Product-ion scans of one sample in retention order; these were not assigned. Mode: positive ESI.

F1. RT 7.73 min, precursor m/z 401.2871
ProductMz  rel_int
401.287  100
296.294  55
297.298  14
298.300  2

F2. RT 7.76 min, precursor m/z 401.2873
ProductMz  rel_int
296.295  100
401.287  98
297.299  23
298.297  5

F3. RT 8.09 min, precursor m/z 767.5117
ProductMz  rel_int
767.512  100
399.178  4

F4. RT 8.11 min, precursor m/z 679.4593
ProductMz  rel_int
679.460  100

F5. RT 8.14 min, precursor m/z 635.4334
ProductMz  rel_int
635.433  100
337.176  2

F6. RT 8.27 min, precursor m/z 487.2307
ProductMz  rel_int
487.231  100
419.176  39
401.164  20
437.187  17
383.153  14
142.938  13
365.145  10
367.278  8
407.280  7
420.181  6

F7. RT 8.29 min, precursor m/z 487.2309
ProductMz  rel_int
487.232  100
419.177  21
142.939  12
407.273  8
401.168  8
367.281  8
383.156  8
437.189  8
420.182  4
383.272  4

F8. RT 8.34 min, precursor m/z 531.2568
ProductMz  rel_int
531.257  100
411.307  15
451.297  8
529.357  4

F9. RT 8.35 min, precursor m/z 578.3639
ProductMz  rel_int
578.362  100
144.077  4
377.218  3
575.368  3
177.111  3
133.086  2
575.860  2

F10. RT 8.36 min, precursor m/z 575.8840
ProductMz  rel_int
133.087  100
333.192  74
177.112  62
166.087  54

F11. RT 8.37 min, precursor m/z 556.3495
ProductMz  rel_int
556.349  100
133.087  4
289.164  3
553.846  3
553.344  2
333.187  2
177.112  2

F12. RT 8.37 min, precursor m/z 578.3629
ProductMz  rel_int
578.362  100
133.087  6
575.273  5

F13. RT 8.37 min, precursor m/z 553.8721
ProductMz  rel_int
551.353  100
552.361  31
177.113  24
333.188  22
144.077  18
289.162  18
133.085  16
473.345  15

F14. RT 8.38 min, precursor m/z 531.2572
ProductMz  rel_int
531.256  100
144.077  12
133.084  10
411.311  10
333.188  9
188.102  8
177.112  6
529.358  6

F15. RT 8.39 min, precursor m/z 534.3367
ProductMz  rel_int
534.336  100
531.253  5
532.261  3
333.186  3
133.087  3
531.829  3
166.090  3
144.075  2
188.101  2

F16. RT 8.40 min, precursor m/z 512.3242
ProductMz  rel_int
512.323  100
429.316  8
509.820  5
133.085  5
430.322  4
177.112  4
509.315  3
289.165  3
144.074  2
377.213  2

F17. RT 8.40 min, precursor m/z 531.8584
ProductMz  rel_int
133.085  100
177.112  69
377.217  62
333.188  53
144.077  48
289.165  41
221.139  34
375.192  34

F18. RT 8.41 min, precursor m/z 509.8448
ProductMz  rel_int
507.327  100
429.319  55
508.334  41
177.111  33
133.086  27
333.186  19
377.217  15
430.317  15
421.220  11
289.162  11

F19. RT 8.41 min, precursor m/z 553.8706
ProductMz  rel_int
551.355  100
552.358  50
473.344  20
474.347  12

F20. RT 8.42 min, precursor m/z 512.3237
ProductMz  rel_int
512.324  100
509.814  3
133.087  3
429.316  3
333.188  2
177.111  2
289.163  2
430.322  2
509.316  1

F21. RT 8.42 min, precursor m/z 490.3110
ProductMz  rel_int
490.311  100
133.086  4
177.113  3
487.803  3
377.216  2
487.303  2
488.301  2
333.186  2
383.153  2
144.078  2

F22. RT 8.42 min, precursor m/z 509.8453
ProductMz  rel_int
507.329  100
508.332  42
429.316  17
177.110  12
133.086  11
333.186  8
144.075  7
289.163  6
430.319  6
421.218  5

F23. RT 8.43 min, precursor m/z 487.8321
ProductMz  rel_int
133.084  100
333.189  86
377.213  74
144.076  60
177.112  58
419.178  55
289.163  54
401.165  53
465.290  46
375.195  43

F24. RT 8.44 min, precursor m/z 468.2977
ProductMz  rel_int
468.298  100
465.288  5
133.085  5
177.111  4
333.185  3
144.078  3
465.790  3
466.298  2
377.212  2
221.137  2

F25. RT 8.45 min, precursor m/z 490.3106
ProductMz  rel_int
490.310  100
487.806  7
419.173  4
365.147  4
133.087  3
177.113  3
333.184  3
487.302  3
401.168  3

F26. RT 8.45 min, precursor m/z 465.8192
ProductMz  rel_int
463.303  100
464.304  54
133.086  23
289.165  15
144.075  15
177.111  13
443.278  13
333.187  13
277.098  11
233.069  9

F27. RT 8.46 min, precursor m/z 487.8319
ProductMz  rel_int
133.087  100
365.138  92
419.175  88
177.110  80
383.150  75
401.164  74
437.178  70

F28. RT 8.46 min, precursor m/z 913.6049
ProductMz  rel_int
913.607  100

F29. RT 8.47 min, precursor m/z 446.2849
ProductMz  rel_int
446.284  100
443.775  6
133.087  5
144.077  4
333.190  4
437.238  3
443.276  3
289.162  3
377.215  3
277.093  3

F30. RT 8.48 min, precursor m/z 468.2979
ProductMz  rel_int
468.297  100
465.308  8
133.085  7
289.160  6
333.187  6
465.784  6

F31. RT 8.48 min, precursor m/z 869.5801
ProductMz  rel_int
869.580  100
133.086  1
575.283  1
865.621  1

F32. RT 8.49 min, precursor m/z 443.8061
ProductMz  rel_int
133.085  100
333.186  90
233.069  72
177.112  63
189.044  52
277.095  45

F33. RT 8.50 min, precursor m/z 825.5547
ProductMz  rel_int
825.556  100
825.703  1

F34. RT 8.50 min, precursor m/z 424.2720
ProductMz  rel_int
324.326  100
424.271  40
421.764  5
133.085  3
422.265  3
325.325  2

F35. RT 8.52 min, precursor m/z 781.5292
ProductMz  rel_int
781.530  100

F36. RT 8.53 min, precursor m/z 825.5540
ProductMz  rel_int
825.554  100

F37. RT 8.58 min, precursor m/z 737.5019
ProductMz  rel_int
737.500  100

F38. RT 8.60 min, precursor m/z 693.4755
ProductMz  rel_int
693.476  100

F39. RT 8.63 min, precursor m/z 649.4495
ProductMz  rel_int
649.449  100

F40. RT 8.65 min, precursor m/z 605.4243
ProductMz  rel_int
605.423  100

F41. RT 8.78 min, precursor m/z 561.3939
ProductMz  rel_int
561.395  100
133.087  7

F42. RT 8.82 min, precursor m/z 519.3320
ProductMz  rel_int
519.332  100
517.370  45
474.183  5

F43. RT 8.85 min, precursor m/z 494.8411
ProductMz  rel_int
333.193  100
177.112  95

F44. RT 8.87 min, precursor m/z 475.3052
ProductMz  rel_int
475.304  100
473.343  36
177.111  6
472.792  6

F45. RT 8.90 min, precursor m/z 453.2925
ProductMz  rel_int
453.291  100
177.110  8
133.086  7

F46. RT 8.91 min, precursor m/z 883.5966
ProductMz  rel_int
883.597  100
133.088  4

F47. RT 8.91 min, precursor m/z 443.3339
ProductMz  rel_int
443.334  100
311.294  12

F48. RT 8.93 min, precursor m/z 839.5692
ProductMz  rel_int
839.569  100

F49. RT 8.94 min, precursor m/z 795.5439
ProductMz  rel_int
795.544  100

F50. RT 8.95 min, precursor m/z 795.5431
ProductMz  rel_int
795.544  100

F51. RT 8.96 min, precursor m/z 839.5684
ProductMz  rel_int
839.570  100

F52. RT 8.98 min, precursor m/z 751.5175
ProductMz  rel_int
751.518  100
751.373  1

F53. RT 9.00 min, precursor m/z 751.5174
ProductMz  rel_int
751.518  100
750.541  1

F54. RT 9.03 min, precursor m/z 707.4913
ProductMz  rel_int
707.491  100

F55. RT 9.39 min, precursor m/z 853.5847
ProductMz  rel_int
853.586  100

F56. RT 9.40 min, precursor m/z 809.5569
ProductMz  rel_int
809.559  100

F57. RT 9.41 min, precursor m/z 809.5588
ProductMz  rel_int
809.558  100

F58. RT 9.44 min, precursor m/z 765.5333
ProductMz  rel_int
765.534  100
133.086  1

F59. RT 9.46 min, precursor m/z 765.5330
ProductMz  rel_int
765.533  100

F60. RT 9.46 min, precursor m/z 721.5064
ProductMz  rel_int
721.507  100

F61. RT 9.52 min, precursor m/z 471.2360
ProductMz  rel_int
471.236  100
142.938  20
391.277  7

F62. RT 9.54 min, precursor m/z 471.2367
ProductMz  rel_int
471.236  100
142.938  19
391.278  3

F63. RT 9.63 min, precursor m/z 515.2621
ProductMz  rel_int
515.263  100
397.268  15
142.938  12
395.312  6
439.281  5
455.310  4
398.273  4
435.302  3
457.344  3

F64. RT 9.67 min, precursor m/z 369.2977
ProductMz  rel_int
369.298  100
311.295  14
106.087  11
352.394  6

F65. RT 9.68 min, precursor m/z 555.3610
ProductMz  rel_int
555.361  100
439.341  22
553.276  20
473.315  13
142.939  10
429.284  8
311.291  8

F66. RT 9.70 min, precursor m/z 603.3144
ProductMz  rel_int
603.314  100
483.365  5
523.360  2
484.370  2
499.363  1
142.939  1
524.362  1

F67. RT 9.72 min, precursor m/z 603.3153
ProductMz  rel_int
603.315  100
483.364  8
484.369  2
523.362  2
524.370  1
239.086  1

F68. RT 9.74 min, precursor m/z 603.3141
ProductMz  rel_int
603.314  100
483.363  11
523.353  4

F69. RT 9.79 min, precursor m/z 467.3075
ProductMz  rel_int
467.308  100
177.109  6

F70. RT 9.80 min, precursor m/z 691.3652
ProductMz  rel_int
691.365  100
571.419  5

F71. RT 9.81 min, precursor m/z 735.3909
ProductMz  rel_int
735.393  100
184.072  4

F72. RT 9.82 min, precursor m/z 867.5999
ProductMz  rel_int
867.600  100
867.470  22

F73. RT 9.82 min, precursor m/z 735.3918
ProductMz  rel_int
735.392  100
144.075  3
615.439  3

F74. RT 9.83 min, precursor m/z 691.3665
ProductMz  rel_int
691.365  100
571.414  4

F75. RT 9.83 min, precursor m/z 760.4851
ProductMz  rel_int
760.484  100
144.075  13
184.071  12
166.090  11
678.477  9
133.085  9
691.373  9
677.481  8
210.116  6
188.102  5

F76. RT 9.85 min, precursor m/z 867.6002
ProductMz  rel_int
867.601  100
867.471  9

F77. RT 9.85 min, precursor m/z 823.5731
ProductMz  rel_int
823.573  100
823.444  17

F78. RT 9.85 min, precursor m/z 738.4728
ProductMz  rel_int
738.472  100
735.522  35
735.392  26
736.524  24
736.393  18
166.090  9
133.086  6
177.111  6
144.077  5
333.186  4

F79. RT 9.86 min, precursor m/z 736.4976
ProductMz  rel_int
133.085  100
177.113  92
144.076  80
377.218  69
166.090  63
333.188  43
188.104  43
184.075  39

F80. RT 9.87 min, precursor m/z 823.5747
ProductMz  rel_int
823.574  100
133.086  1

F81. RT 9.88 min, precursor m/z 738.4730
ProductMz  rel_int
735.523  100
738.474  71
736.526  60
735.389  19
736.397  14
166.088  5
133.083  5
306.275  5

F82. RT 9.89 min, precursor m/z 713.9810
ProductMz  rel_int
133.085  100
177.112  82
144.076  76
166.089  65
377.216  62
471.330  31
221.140  30
421.237  27
232.135  27
188.103  26

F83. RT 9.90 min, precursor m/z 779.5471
ProductMz  rel_int
779.548  100
184.073  2
694.950  1
695.449  1
694.443  1

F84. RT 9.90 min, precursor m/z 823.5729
ProductMz  rel_int
823.574  100
823.445  5

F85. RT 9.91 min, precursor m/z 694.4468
ProductMz  rel_int
694.446  100
691.495  40
692.496  24
166.089  5
177.111  4
133.084  3
188.103  2
210.114  2
691.363  2
377.213  2

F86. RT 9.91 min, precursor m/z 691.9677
ProductMz  rel_int
177.112  100
144.075  67
166.090  54
133.083  49
188.101  39
221.138  34
333.188  29
289.160  26
377.210  26
265.166  21

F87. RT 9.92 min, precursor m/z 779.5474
ProductMz  rel_int
779.548  100
184.073  2
776.589  1

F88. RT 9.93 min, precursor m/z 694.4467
ProductMz  rel_int
694.447  100
691.495  55
692.497  38
166.088  2
692.379  2

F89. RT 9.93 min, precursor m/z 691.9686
ProductMz  rel_int
133.087  100
177.112  88
144.077  73
421.239  50
333.187  47

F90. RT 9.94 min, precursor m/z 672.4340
ProductMz  rel_int
672.433  100
133.085  4
177.112  4
221.136  3
166.090  2
377.215  2
144.076  2
421.238  2
333.187  2
188.101  1

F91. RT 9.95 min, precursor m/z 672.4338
ProductMz  rel_int
672.434  100
144.075  4
166.089  3
133.086  3
177.114  3
377.213  2
333.186  2
422.249  1
221.138  1
479.244  1

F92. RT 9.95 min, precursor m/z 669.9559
ProductMz  rel_int
177.112  100
133.086  91
144.076  82
377.217  57
166.089  55
221.137  49
283.263  33
333.192  27
188.103  26

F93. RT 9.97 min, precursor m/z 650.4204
ProductMz  rel_int
650.422  100
647.470  34
648.473  22
177.111  3
133.085  2
144.079  2
333.189  2
377.217  2
166.091  1
289.163  1

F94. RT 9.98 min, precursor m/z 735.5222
ProductMz  rel_int
735.522  100
184.073  3
650.418  2
651.929  2

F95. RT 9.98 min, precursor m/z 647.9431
ProductMz  rel_int
133.085  100
177.113  62
221.138  47
377.218  31
333.188  28
188.102  28
144.076  25
421.239  23
166.091  21
210.115  16

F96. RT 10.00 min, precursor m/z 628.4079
ProductMz  rel_int
628.408  100
177.112  3
133.085  3
283.265  3
144.076  2
210.118  2
419.224  1
188.101  1
377.214  1
413.282  1

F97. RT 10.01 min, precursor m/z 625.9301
ProductMz  rel_int
133.086  100
177.111  95
283.262  84
166.088  47
144.076  45
421.241  38
333.189  34
378.224  31
188.101  30
377.214  28

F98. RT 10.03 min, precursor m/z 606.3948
ProductMz  rel_int
606.394  100
603.443  67
604.447  48
144.076  3
133.086  3
177.111  3
333.190  2
421.237  1
166.088  1

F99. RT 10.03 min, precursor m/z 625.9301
ProductMz  rel_int
283.262  100
133.086  90
177.113  86
144.076  48
419.233  38
289.164  34
421.244  34
166.091  33
210.114  31
377.214  30

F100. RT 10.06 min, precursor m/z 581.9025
ProductMz  rel_int
177.112  100
283.261  90
133.085  69
144.078  67
188.102  54
377.214  45
166.088  44
221.136  41
569.314  38
333.188  28

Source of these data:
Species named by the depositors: Homo sapiens
Acquired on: maXis
Health: no asthma
Material: child mattress dust
Data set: Mattress Dust
Tags: asthma
